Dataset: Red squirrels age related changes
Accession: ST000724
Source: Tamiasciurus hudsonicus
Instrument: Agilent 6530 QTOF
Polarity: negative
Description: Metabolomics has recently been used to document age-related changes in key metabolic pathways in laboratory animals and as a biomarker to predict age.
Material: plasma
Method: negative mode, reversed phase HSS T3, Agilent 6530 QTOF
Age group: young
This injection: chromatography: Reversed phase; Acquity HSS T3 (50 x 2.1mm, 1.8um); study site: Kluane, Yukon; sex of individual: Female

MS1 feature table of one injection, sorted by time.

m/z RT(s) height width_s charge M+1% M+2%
187.134 916 1.9e3 5 - - -
441.177 918 6.4e3 5 1 22 11
193.089 918 2.4e3 6 - - -
360.238 919 2.4e3 6 - - -
134.865 920 1.6e3 16 - - -
445.191 922 1.7e3 75 1 32 -
329.161 922 1.5e3 6 - - -
134.890 923 1.2e3 12 - - -
265.144 924 2.9e3 5 1 22 -
235.925 925 1.1e3 147 - - -
413.173 925 1.1e3 17 1 26 -
199.133 927 1.7e3 8 - - -
409.224 927 1.4e3 6 - - -
265.852 927 1.8e3 85 - - -
399.196 927 1.4e3 4 - - -
335.146 928 1.1e3 5 - - -
635.307 928 1.3e3 5 1 46 -
359.078 929 1.3e3 6 - - -
510.253 929 4.3e3 7 1 45 -
269.139 930 4.5e3 5 1 16 -
281.139 931 6.5e3 7 1 17 -
146.938 931 1.4e3 33 - - -
427.193 932 1.5e3 3 - - -
144.924 932 1.4e3 56 - - -
207.928 932 1.4e3 8 - - -
329.140 932 1.7e3 5 - - -
129.128 934 2.7e3 12 - - -
427.188 935 1.2e3 4 1 42 -
512.266 935 1.6e3 19 - - -
185.118 936 3.9e3 7 - - -
381.184 936 1.4e3 5 1 39 37
391.211 936 4.0e3 5 1 22 -
513.270 936 2.6e3 6 - - -
221.845 936 1.4e3 6 - - -
313.120 937 1.9e3 6 - - -
207.931 938 1.7e3 70 - - -
201.147 938 1.2e3 3 - - -
571.257 938 1.2e3 10 - - -
359.186 939 4.2e3 9 1 31 -
269.139 939 1.4e3 6 - - -
360.188 940 1.1e3 9 - - -
221.843 941 1.1e3 14 - - -
227.128 943 2.9e3 4 - - -
358.153 943 1.2e3 6 - - -
358.157 944 1.3e3 20 - - -
357.151 945 1.3e3 6 - - -
441.176 946 6.6e3 5 1 24 -
582.273 946 1.2e3 7 - - -
313.119 948 4.5e3 5 - - -
430.200 948 1.4e3 16 - - -
511.255 948 2.0e3 10 - - -
191.108 949 1.1e3 4 - - -
429.196 949 4.0e3 29 - - -
291.068 949 1.1e3 9 - - -
427.193 950 2.4e3 7 1 31 -
134.865 950 1.8e3 34 - - -
411.240 950 1.2e3 5 - - -
209.834 952 1.7e3 80 - - -
144.924 952 1.4e3 14 - - -
391.212 953 1.6e3 4 - - -
381.183 953 1.5e3 4 - - -
512.268 954 5.8e3 8 1 44 -
217.865 954 1.5e3 181 - - -
357.180 955 1.3e3 3 - - -
509.240 955 2.5e3 5 1 34 -
321.133 956 1.4e3 6 - - -
209.154 956 1.4e3 5 - - -
269.139 956 1.4e3 10 - - -
190.928 957 2.2e3 308 - - -
289.119 957 1.2e3 16 - - -
134.891 958 1.3e3 16 - - -
144.925 959 1.3e3 6 - - -
443.192 959 1.2e3 7 1 25 -
242.176 959 6.5e3 5 1 18 -
495.259 959 1.4e3 5 1 35 -
413.199 961 2.8e3 14 - - -
377.217 961 1.6e3 5 - - -
511.255 961 1.2e3 7 - - -
331.154 962 4.5e3 5 1 28 -
405.213 962 1.3e3 19 - - -
243.077 963 2.5e3 5 - - -
245.073 963 1.5e3 6 - - -
307.061 964 5.8e3 20 1 19 -
247.083 965 1.4e3 19 - - -
271.190 965 1.3e3 6 - - -
146.938 966 1.2e3 7 - - -
397.151 968 2.7e3 5 1 28 -
503.214 968 1.2e3 4 - - -
513.271 969 2.6e3 9 - - -
512.267 971 6.7e3 8 - - -
514.284 971 6.0e3 9 1 33 12
257.176 971 3.7e3 5 1 25 -
267.848 971 1.3e3 85 - - -
511.255 971 4.9e3 5 - - -
427.197 972 6.3e3 6 1 30 -
497.275 972 2.5e3 5 - - -
269.839 972 1.9e3 71 - - -
667.332 974 1.4e3 5 - - -
265.853 974 1.2e3 4 - - -
346.251 976 1.5e3 4 - - -
